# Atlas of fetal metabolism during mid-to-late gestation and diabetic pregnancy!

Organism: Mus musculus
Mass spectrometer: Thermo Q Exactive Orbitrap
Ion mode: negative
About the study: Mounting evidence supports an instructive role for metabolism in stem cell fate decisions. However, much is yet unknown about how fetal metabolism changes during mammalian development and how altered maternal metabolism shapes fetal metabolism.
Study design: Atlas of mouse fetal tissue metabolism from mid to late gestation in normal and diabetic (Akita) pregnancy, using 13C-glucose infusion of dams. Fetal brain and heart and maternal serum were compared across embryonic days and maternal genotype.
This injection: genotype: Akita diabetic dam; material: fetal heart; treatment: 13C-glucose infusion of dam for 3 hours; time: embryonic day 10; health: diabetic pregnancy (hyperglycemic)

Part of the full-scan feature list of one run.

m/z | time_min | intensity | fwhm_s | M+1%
402.813 | 13.97 | 1.7e4 | 21 | -
206.009 | 13.97 | 1.3e4 | 21 | -
320.852 | 13.97 | 1.2e4 | 24 | -
276.847 | 13.97 | 1.2e4 | 21 | -
182.947 | 14.03 | 2.7e4 | 39 | -
358.837 | 14.03 | 2.1e4 | 49 | -
434.844 | 14.03 | 1.4e4 | 25 | -
209.008 | 14.03 | 1.2e4 | 14 | -
186.987 | 14.09 | 6.5e4 | 21 | -
183.030 | 14.15 | 4.5e4 | 14 | -
182.982 | 14.15 | 2.3e4 | 63 | -
185.028 | 14.15 | 1.5e4 | 60 | -
252.998 | 14.21 | 9.3e4 | 32 | 17
182.988 | 14.21 | 7.0e4 | 66 | -
182.941 | 14.21 | 2.7e4 | 24 | -
184.937 | 14.21 | 1.6e4 | 74 | -
244.975 | 14.21 | 1.5e4 | 24 | -
226.994 | 14.32 | 9.3e4 | 18 | -
183.003 | 14.32 | 8.6e4 | 18 | -
224.970 | 14.32 | 3.0e4 | 18 | -
551.927 | 14.32 | 1.9e4 | 25 | -
186.903 | 14.32 | 1.5e4 | 21 | -
416.834 | 14.32 | 1.5e4 | 28 | -
158.924 | 14.38 | 1.7e5 | 28 | -
340.839 | 14.38 | 1.4e5 | 25 | -
438.816 | 14.38 | 4.5e4 | 25 | -
362.821 | 14.38 | 4.1e4 | 25 | -
178.914 | 14.38 | 2.8e4 | 31 | -
460.798 | 14.38 | 2.5e4 | 25 | -
380.819 | 14.38 | 1.7e4 | 49 | -
320.861 | 14.38 | 1.6e4 | 25 | -
360.826 | 14.38 | 1.6e4 | 49 | -
529.944 | 14.38 | 1.5e4 | 25 | -
384.803 | 14.38 | 1.5e4 | 28 | -
133.017 | 14.38 | 1.2e4 | 295 | -
229.889 | 14.38 | 1.2e4 | 31 | -
356.804 | 14.44 | 1.2e4 | 21 | -
449.997 | 14.50 | 1.3e4 | 230 | -
242.978 | 14.61 | 1.0e5 | 17 | -
152.926 | 14.61 | 4.7e4 | 268 | -
174.917 | 14.61 | 1.9e4 | 258 | -
120.019 | 14.61 | 1.5e4 | 17 | -
194.905 | 14.67 | 9.0e4 | 149 | -
182.991 | 14.67 | 7.2e4 | 24 | -
182.930 | 14.67 | 3.7e4 | 86 | -
184.987 | 14.67 | 2.7e4 | 48 | -
166.076 | 14.67 | 1.4e4 | 268 | -
96.959 | 14.73 | 2.8e4 | 34 | -
231.999 | 14.73 | 1.7e4 | 20 | -
182.979 | 14.78 | 2.5e4 | 135 | -
249.999 | 14.78 | 2.4e4 | 24 | -
198.908 | 14.78 | 2.0e4 | 24 | -
195.905 | 14.78 | 1.3e4 | 213 | -
134.924 | 14.78 | 1.2e4 | 282 | -
438.803 | 14.78 | 1.2e4 | 24 | -
398.823 | 14.84 | 1.1e5 | 24 | -
237.091 | 14.84 | 2.3e4 | 495 | -
209.892 | 14.84 | 2.2e4 | 24 | -
420.805 | 14.84 | 2.0e4 | 24 | -
258.955 | 14.84 | 1.5e4 | 13 | -
200.978 | 14.84 | 1.5e4 | 21 | -
258.891 | 15.01 | 2.7e4 | 243 | -
210.987 | 15.01 | 2.3e4 | 18 | -
184.934 | 15.01 | 2.3e4 | 83 | -
220.899 | 15.01 | 2.1e4 | 241 | -
224.998 | 15.01 | 1.3e4 | 309 | -
278.890 | 15.07 | 1.4e4 | 210 | -
294.867 | 15.07 | 1.1e4 | 244 | -
185.027 | 15.07 | 1.1e4 | 86 | -
293.175 | 15.13 | 1.5e4 | 449 | -
286.013 | 15.19 | 6.0e4 | 261 | -
176.941 | 15.19 | 5.7e4 | 248 | -
192.919 | 15.19 | 5.2e4 | 255 | -
258.004 | 15.19 | 2.9e4 | 24 | -
140.960 | 15.19 | 1.8e4 | 17 | -
258.999 | 15.19 | 1.7e4 | 35 | -
240.889 | 15.19 | 1.7e4 | 244 | -
330.913 | 15.19 | 1.4e4 | 184 | -
136.948 | 15.24 | 4.5e4 | 261 | -
260.892 | 15.24 | 2.8e4 | 254 | -
478.789 | 15.36 | 1.6e4 | 27 | -
175.932 | 15.42 | 1.1e5 | 21 | -
197.914 | 15.42 | 3.4e4 | 21 | -
182.899 | 15.42 | 2.1e4 | 41 | -
237.907 | 15.42 | 1.4e4 | 17 | -
182.937 | 15.47 | 7.5e4 | 17 | -
148.961 | 15.47 | 1.7e4 | 188 | -
141.965 | 15.53 | 1.3e4 | 212 | -
234.925 | 15.59 | 3.2e4 | 230 | -
170.996 | 15.65 | 6.7e4 | 257 | -
256.908 | 15.65 | 1.3e4 | 216 | -
156.947 | 15.70 | 5.2e4 | 244 | -
96.959 | 15.70 | 2.2e4 | 17 | -
266.038 | 15.70 | 1.2e4 | 139 | -
182.960 | 15.75 | 1.3e5 | 34 | -
325.184 | 15.75 | 4.2e4 | 439 | -
116.958 | 15.75 | 3.9e4 | 486 | -
307.995 | 15.75 | 2.9e4 | 244 | -
184.951 | 15.75 | 2.2e4 | 130 | -
196.928 | 15.75 | 1.7e4 | 224 | -
330.039 | 15.75 | 1.5e4 | 265 | -
94.992 | 15.81 | 3.8e5 | 128 | -
182.935 | 15.87 | 8.2e4 | 95 | -
182.988 | 16.04 | 6.1e4 | 27 | -
268.071 | 16.04 | 2.9e4 | 237 | -
311.168 | 16.04 | 2.8e4 | 516 | -
182.997 | 16.04 | 2.5e4 | 129 | -
167.943 | 16.04 | 1.8e4 | 268 | -
166.030 | 16.04 | 1.3e4 | 418 | -
94.992 | 16.10 | 4.0e5 | 17 | -
284.048 | 16.10 | 1.3e4 | 223 | -
184.937 | 16.16 | 1.7e4 | 96 | -
216.915 | 16.16 | 1.7e4 | 261 | -
290.016 | 16.16 | 1.6e4 | 201 | -
182.938 | 16.21 | 5.9e4 | 14 | -
96.959 | 16.21 | 2.2e4 | 102 | -
274.994 | 16.21 | 1.6e4 | 27 | -
240.022 | 16.21 | 1.3e4 | 241 | -
182.979 | 16.27 | 2.4e4 | 72 | -
206.046 | 16.33 | 1.1e5 | 258 | -
254.919 | 16.33 | 6.3e4 | 167 | -
305.994 | 16.33 | 1.7e4 | 212 | -
288.070 | 16.38 | 2.8e4 | 160 | -
106.040 | 16.38 | 2.1e4 | 37 | -
109.039 | 16.38 | 1.4e4 | 139 | -
184.937 | 16.38 | 1.4e4 | 27 | -
252.943 | 16.38 | 1.3e4 | 150 | -
314.885 | 16.44 | 1.5e4 | 143 | -
132.983 | 16.44 | 1.4e4 | 184 | -
356.867 | 16.49 | 1.6e4 | 163 | -
182.974 | 16.55 | 2.7e4 | 198 | -
118.008 | 16.55 | 1.4e4 | 201 | -
190.918 | 16.55 | 1.2e4 | 227 | -
90.970 | 16.61 | 1.5e5 | 419 | -
250.947 | 16.61 | 8.7e4 | 184 | -
242.913 | 16.61 | 1.5e4 | 205 | -
198.948 | 16.61 | 1.1e4 | 163 | -
212.950 | 16.61 | 1.1e4 | 160 | -
166.046 | 16.61 | 1.1e4 | 271 | -
183.028 | 16.66 | 3.7e4 | 51 | -
274.918 | 16.66 | 2.3e4 | 205 | -
167.053 | 16.66 | 1.2e4 | 374 | -
232.949 | 16.66 | 1.1e4 | 126 | -
168.049 | 16.72 | 6.3e4 | 513 | -
184.932 | 16.72 | 2.7e4 | 95 | -
207.988 | 16.78 | 6.2e4 | 20 | -
74.992 | 16.78 | 4.8e4 | 282 | -
215.046 | 16.78 | 2.3e4 | 237 | -
178.930 | 16.78 | 1.5e4 | 209 | -
377.141 | 16.78 | 1.5e4 | 241 | -
94.992 | 16.83 | 4.4e5 | 95 | -
172.969 | 16.83 | 1.4e5 | 184 | -
140.964 | 16.83 | 9.1e4 | 244 | -
168.960 | 16.83 | 3.4e4 | 170 | -
154.971 | 16.83 | 3.0e4 | 139 | -
328.924 | 16.83 | 2.9e4 | 146 | -
254.931 | 16.83 | 1.8e4 | 122 | -
165.942 | 16.83 | 1.6e4 | 233 | -
280.905 | 16.83 | 1.5e4 | 153 | -
138.982 | 16.83 | 1.2e4 | 170 | -
156.942 | 16.89 | 1.4e5 | 222 | -
167.056 | 16.89 | 7.5e4 | 509 | 12
154.958 | 16.94 | 3.6e4 | 188 | -
296.900 | 16.94 | 1.9e4 | 181 | -
123.945 | 16.94 | 1.3e4 | 71 | -
354.877 | 17.00 | 1.2e4 | 115 | -
256.890 | 17.00 | 1.1e4 | 177 | -
250.036 | 17.06 | 9.7e4 | 254 | -
196.940 | 17.06 | 3.0e4 | 219 | -
152.982 | 17.11 | 2.2e4 | 173 | -
192.975 | 17.11 | 1.8e4 | 157 | -
260.923 | 17.11 | 1.4e4 | 74 | -
194.951 | 17.17 | 9.3e4 | 167 | -
182.898 | 17.17 | 4.4e4 | 27 | -
134.960 | 17.17 | 3.3e4 | 282 | -
194.963 | 17.17 | 1.8e4 | 102 | -
184.893 | 17.17 | 1.3e4 | 57 | -
156.907 | 17.23 | 2.5e4 | 34 | -
294.911 | 17.23 | 2.1e4 | 129 | -
182.937 | 17.28 | 7.3e4 | 48 | -
182.930 | 17.28 | 3.8e4 | 47 | -
114.950 | 17.28 | 2.6e4 | 264 | -
158.975 | 17.28 | 1.7e4 | 216 | -
354.041 | 17.28 | 1.7e4 | 146 | -
189.958 | 17.28 | 1.4e4 | 146 | -
280.882 | 17.28 | 1.2e4 | 85 | -
138.940 | 17.34 | 2.9e4 | 229 | -
142.962 | 17.34 | 1.4e4 | 216 | -
234.957 | 17.34 | 1.2e4 | 68 | -
180.957 | 17.39 | 8.2e4 | 167 | 13
234.944 | 17.39 | 4.0e4 | 98 | -
282.906 | 17.39 | 2.1e4 | 163 | -
347.987 | 17.39 | 2.0e4 | 191 | -
236.933 | 17.39 | 2.0e4 | 167 | -
280.873 | 17.39 | 1.9e4 | 170 | -
234.932 | 17.39 | 1.9e4 | 153 | -
103.014 | 17.39 | 1.5e4 | 466 | -
296.882 | 17.39 | 1.5e4 | 122 | -
209.090 | 17.39 | 1.1e4 | 167 | -
200.956 | 17.45 | 1.5e5 | 57 | -
158.943 | 17.45 | 1.2e5 | 265 | -
222.914 | 17.45 | 1.1e5 | 129 | -
204.912 | 17.45 | 6.1e4 | 88 | -
290.029 | 17.45 | 5.9e4 | 132 | -
272.018 | 17.45 | 3.9e4 | 173 | -
316.044 | 17.45 | 1.9e4 | 115 | -
300.884 | 17.45 | 1.8e4 | 34 | -
346.844 | 17.45 | 1.6e4 | 44 | -
206.936 | 17.45 | 1.6e4 | 54 | -
258.947 | 17.45 | 1.5e4 | 105 | -
298.940 | 17.45 | 1.3e4 | 27 | -
413.958 | 17.45 | 1.2e4 | 47 | -
224.915 | 17.51 | 1.5e5 | 40 | -
264.908 | 17.51 | 1.2e5 | 24 | -
246.929 | 17.51 | 9.1e4 | 34 | 15
312.011 | 17.51 | 8.9e4 | 34 | -
377.982 | 17.51 | 5.5e4 | 27 | -
244.905 | 17.51 | 5.0e4 | 41 | -
312.901 | 17.51 | 4.6e4 | 24 | -
310.877 | 17.51 | 4.3e4 | 20 | -
262.907 | 17.51 | 4.0e4 | 27 | -
300.916 | 17.51 | 3.2e4 | 27 | -
352.895 | 17.51 | 2.9e4 | 177 | -
306.897 | 17.51 | 2.4e4 | 40 | -
302.905 | 17.51 | 2.3e4 | 40 | -
356.000 | 17.51 | 1.7e4 | 27 | -
381.202 | 17.51 | 1.7e4 | 305 | -
271.907 | 17.51 | 1.5e4 | 20 | -
120.971 | 17.56 | 1.3e5 | 222 | -
370.872 | 17.56 | 9.8e4 | 17 | -
372.893 | 17.56 | 9.4e4 | 17 | -
436.843 | 17.56 | 8.5e4 | 17 | -
328.879 | 17.56 | 7.0e4 | 20 | -
330.880 | 17.56 | 6.9e4 | 17 | -
332.900 | 17.56 | 6.8e4 | 21 | -
291.895 | 17.56 | 6.7e4 | 17 | -
394.850 | 17.56 | 6.1e4 | 17 | -
306.921 | 17.56 | 5.8e4 | 17 | -
350.869 | 17.56 | 4.3e4 | 17 | -
304.900 | 17.56 | 4.0e4 | 14 | -
434.842 | 17.56 | 4.0e4 | 17 | -
416.841 | 17.56 | 3.9e4 | 14 | -
418.865 | 17.56 | 3.7e4 | 14 | -
500.814 | 17.56 | 3.6e4 | 14 | -
417.975 | 17.56 | 2.9e4 | 21 | -
483.945 | 17.56 | 2.7e4 | 14 | -
170.100 | 17.56 | 2.3e4 | 170 | -
313.901 | 17.56 | 2.2e4 | 17 | -
182.991 | 17.62 | 7.1e4 | 67 | -
344.876 | 17.62 | 7.0e4 | 14 | -
397.858 | 17.62 | 6.5e4 | 14 | -
450.840 | 17.62 | 6.2e4 | 14 | -
336.888 | 17.62 | 6.2e4 | 14 | -
409.866 | 17.62 | 6.0e4 | 14 | -
303.902 | 17.62 | 5.6e4 | 14 | -
364.872 | 17.62 | 5.4e4 | 24 | -
417.854 | 17.62 | 4.8e4 | 14 | -
311.890 | 17.62 | 4.7e4 | 27 | -
462.848 | 17.62 | 4.5e4 | 21 | -
323.882 | 17.62 | 4.3e4 | 14 | -
419.866 | 17.62 | 4.3e4 | 14 | -
478.856 | 17.62 | 4.1e4 | 27 | -
250.920 | 17.62 | 4.1e4 | 14 | -
183.029 | 17.62 | 3.9e4 | 27 | -
408.854 | 17.62 | 2.7e4 | 14 | -
210.080 | 17.62 | 2.4e4 | 17 | -
589.910 | 17.62 | 2.1e4 | 14 | -
184.951 | 17.62 | 2.1e4 | 54 | -
432.857 | 17.62 | 1.9e4 | 14 | -
148.060 | 17.62 | 1.6e4 | 472 | -
505.833 | 17.68 | 4.8e4 | 14 | -
588.791 | 17.68 | 3.5e4 | 14 | -
100.980 | 17.74 | 7.3e4 | 10 | -
87.007 | 17.74 | 3.4e4 | 322 | -
101.979 | 17.74 | 2.5e4 | 17 | -
243.980 | 17.74 | 2.3e4 | 205 | -
91.021 | 17.79 | 8.0e4 | 644 | -
182.955 | 17.79 | 7.4e4 | 225 | -
817.394 | 17.79 | 6.8e4 | 14 | -
134.984 | 17.85 | 1.1e5 | 20 | -
100.972 | 17.96 | 4.2e5 | 16 | -
228.965 | 17.96 | 3.4e5 | 25 | -
162.950 | 17.96 | 1.8e5 | 37 | -
158.943 | 17.96 | 1.2e5 | 20 | -
122.970 | 18.07 | 4.8e5 | 53 | -
186.971 | 18.07 | 3.8e5 | 59 | -
228.839 | 18.07 | 3.7e5 | 43 | -
188.953 | 18.07 | 3.1e5 | 50 | -
188.919 | 18.07 | 3.1e5 | 46 | -
122.930 | 18.07 | 3.0e5 | 19 | -
122.955 | 18.07 | 2.8e5 | 28 | -
376.887 | 18.07 | 2.7e5 | 30 | -
400.772 | 18.07 | 2.7e5 | 36 | -
142.981 | 18.07 | 2.5e5 | 49 | -
166.931 | 18.07 | 2.4e5 | 63 | -
334.823 | 18.07 | 2.4e5 | 36 | -
100.957 | 18.07 | 2.3e5 | 28 | -
100.991 | 18.07 | 2.2e5 | 16 | -
163.993 | 18.07 | 2.1e5 | 43 | -
266.929 | 18.07 | 1.6e5 | 23 | -
149.977 | 18.07 | 1.5e5 | 49 | -
188.945 | 18.11 | 4.4e5 | 49 | -
162.935 | 18.11 | 3.6e5 | 30 | -
123.002 | 18.11 | 3.3e5 | 19 | -
228.908 | 18.11 | 3.1e5 | 46 | -
188.868 | 18.11 | 3.0e5 | 19 | -
188.950 | 18.11 | 3.0e5 | 46 | -
122.972 | 18.11 | 2.8e5 | 19 | -
205.006 | 18.11 | 2.7e5 | 43 | -
122.957 | 18.11 | 2.7e5 | 43 | -
295.038 | 18.11 | 2.0e5 | 27 | -
162.973 | 18.11 | 1.2e5 | 43 | -
315.401 | 18.17 | 4.3e5 | 21 | -
79.863 | 18.17 | 4.2e5 | 21 | -
228.978 | 18.17 | 3.9e5 | 33 | -
800.768 | 18.17 | 3.4e5 | 24 | -
188.974 | 18.17 | 3.4e5 | 33 | -
122.984 | 18.17 | 3.3e5 | 56 | -
189.008 | 18.17 | 3.3e5 | 27 | -
101.011 | 18.17 | 3.0e5 | 24 | -
527.328 | 18.17 | 3.0e5 | 33 | 80
648.116 | 18.17 | 2.7e5 | 30 | -
168.972 | 18.17 | 2.5e5 | 46 | -
357.907 | 18.17 | 2.2e5 | 43 | -
99.041 | 18.17 | 2.2e5 | 43 | -
180.925 | 18.17 | 2.1e5 | 43 | -
401.084 | 18.17 | 2.1e5 | 27 | -
294.972 | 18.17 | 2.1e5 | 27 | -
206.915 | 18.17 | 1.8e5 | 31 | -
334.980 | 18.17 | 1.7e5 | 27 | -
165.013 | 18.17 | 1.7e5 | 56 | -
400.979 | 18.17 | 1.7e5 | 24 | -
184.938 | 18.17 | 1.7e5 | 50 | -
335.061 | 18.17 | 1.6e5 | 27 | -
162.987 | 18.17 | 1.4e5 | 21 | -
163.014 | 18.17 | 1.3e5 | 21 | -
207.028 | 18.17 | 1.1e5 | 43 | -
164.963 | 18.22 | 5.1e5 | 36 | -
296.918 | 18.22 | 4.8e5 | 36 | -
555.824 | 18.22 | 4.8e5 | 33 | -
294.851 | 18.22 | 4.8e5 | 30 | -
495.840 | 18.22 | 4.6e5 | 30 | -
420.863 | 18.22 | 4.3e5 | 27 | -
482.870 | 18.22 | 4.0e5 | 27 | -
822.750 | 18.22 | 4.0e5 | 24 | -
172.963 | 18.22 | 3.9e5 | 46 | -
321.914 | 18.22 | 3.8e5 | 36 | -
716.787 | 18.22 | 3.8e5 | 27 | -
188.927 | 18.22 | 3.7e5 | 46 | -
188.901 | 18.22 | 3.5e5 | 21 | -
379.888 | 18.22 | 3.5e5 | 27 | -
690.273 | 18.22 | 3.5e5 | 21 | -
103.411 | 18.22 | 3.5e5 | 21 | -
480.851 | 18.22 | 3.4e5 | 30 | -
602.306 | 18.22 | 3.4e5 | 24 | -
122.930 | 18.22 | 3.3e5 | 27 | -
886.723 | 18.22 | 3.2e5 | 30 | -
657.287 | 18.22 | 3.0e5 | 21 | -
143.031 | 18.22 | 2.9e5 | 40 | -
84.989 | 18.22 | 2.9e5 | 39 | -
803.069 | 18.22 | 2.8e5 | 15 | -
99.005 | 18.22 | 2.6e5 | 39 | -
269.958 | 18.22 | 2.5e5 | 39 | -
334.922 | 18.22 | 2.5e5 | 39 | -
604.305 | 18.22 | 2.5e5 | 21 | -
229.025 | 18.22 | 2.5e5 | 49 | -
853.750 | 18.22 | 2.5e5 | 27 | -
838.390 | 18.22 | 2.4e5 | 18 | -
339.395 | 18.22 | 2.3e5 | 36 | -
294.769 | 18.22 | 2.2e5 | 30 | -
199.954 | 18.22 | 2.2e5 | 46 | -
743.255 | 18.22 | 1.9e5 | 21 | -
173.963 | 18.22 | 1.9e5 | 33 | -
930.736 | 18.22 | 1.8e5 | 21 | -
255.942 | 18.22 | 1.8e5 | 36 | -
312.974 | 18.22 | 1.6e5 | 43 | -
873.710 | 18.22 | 1.6e5 | 21 | -
546.801 | 18.22 | 1.5e5 | 30 | -
171.984 | 18.22 | 1.5e5 | 46 | -
277.916 | 18.22 | 1.5e5 | 39 | -
162.931 | 18.22 | 1.5e5 | 24 | -
140.957 | 18.22 | 1.4e5 | 43 | -
939.701 | 18.22 | 1.4e5 | 24 | -
376.942 | 18.22 | 1.4e5 | 27 | -
162.904 | 18.22 | 1.4e5 | 37 | -
86.972 | 18.22 | 1.3e5 | 21 | -
144.954 | 18.22 | 1.2e5 | 22 | -
158.987 | 18.22 | 1.1e5 | 25 | -
769.769 | 18.27 | 4.9e5 | 21 | -
746.753 | 18.27 | 4.8e5 | 18 | -
833.741 | 18.27 | 4.7e5 | 24 | -
400.785 | 18.27 | 4.5e5 | 33 | -
162.981 | 18.27 | 4.4e5 | 36 | -
919.697 | 18.27 | 3.9e5 | 18 | -
334.833 | 18.27 | 3.8e5 | 27 | -
91.242 | 18.27 | 3.8e5 | 24 | -
250.939 | 18.27 | 3.7e5 | 49 | -
323.905 | 18.27 | 3.7e5 | 30 | -
873.377 | 18.27 | 3.5e5 | 18 | -
122.947 | 18.27 | 3.5e5 | 21 | -
